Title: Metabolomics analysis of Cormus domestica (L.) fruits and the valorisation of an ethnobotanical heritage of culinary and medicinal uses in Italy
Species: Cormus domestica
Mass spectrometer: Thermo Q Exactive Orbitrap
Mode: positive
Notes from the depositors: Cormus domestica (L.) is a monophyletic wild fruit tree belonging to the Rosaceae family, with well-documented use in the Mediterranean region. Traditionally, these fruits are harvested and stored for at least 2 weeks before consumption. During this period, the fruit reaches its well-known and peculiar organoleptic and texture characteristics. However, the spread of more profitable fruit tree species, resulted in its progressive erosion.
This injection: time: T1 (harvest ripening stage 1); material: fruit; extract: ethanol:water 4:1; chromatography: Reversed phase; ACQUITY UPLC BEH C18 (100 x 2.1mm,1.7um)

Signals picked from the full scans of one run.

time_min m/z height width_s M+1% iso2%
0.02 85.0282 1.7e6 25 - -
0.03 99.0802 1.1e6 25 - -
0.04 391.2836 1.3e6 25 - -
0.07 255.2314 2.3e6 25 - -
0.07 257.2470 1.6e6 24 16 -
0.13 121.9659 1.5e6 23 - -
0.14 102.9700 3.8e6 9 - -
0.15 118.0860 6.6e6 23 - -
0.15 127.0387 4.4e6 25 - -
0.15 102.1275 3.2e6 25 - -
0.15 283.2628 2.1e6 25 - -
0.15 122.0962 2.0e6 25 - -
0.15 183.0860 1.2e6 25 - -
0.15 103.0387 1.1e6 24 - -
0.19 117.0544 1.5e6 25 - -
0.27 129.0520 4.1e6 24 - -
0.27 99.0438 1.6e6 25 - -
0.27 148.9755 1.3e6 22 - -
0.28 113.0231 1.5e6 24 - -
0.30 123.0550 1.4e6 25 - -
0.38 132.9580 4.2e6 23 - -
0.38 150.9685 3.6e6 22 - -
0.38 159.9688 2.3e6 23 - -
0.38 104.9632 2.2e6 23 - -
0.38 164.9842 1.8e6 15 - -
0.38 113.9635 1.7e6 23 - -
0.38 173.9845 1.4e6 23 - -
0.38 161.9692 1.3e6 23 - -
0.38 118.9424 1.1e6 23 - -
0.38 86.9923 5.1e6 1 - -
0.38 141.9583 4.9e6 23 - -
0.38 125.0386 1.7e6 24 - -
0.38 111.0230 1.7e6 24 - -
0.39 308.2175 1.2e6 2 - -
0.40 159.0499 1.6e6 2 - -
0.40 175.0448 1.4e6 2 - -
0.40 167.9631 1.3e6 25 - -
0.40 272.9430 1.2e6 2 - -
0.40 86.0255 1.0e6 2 - -
0.40 378.9342 1.0e6 2 - -
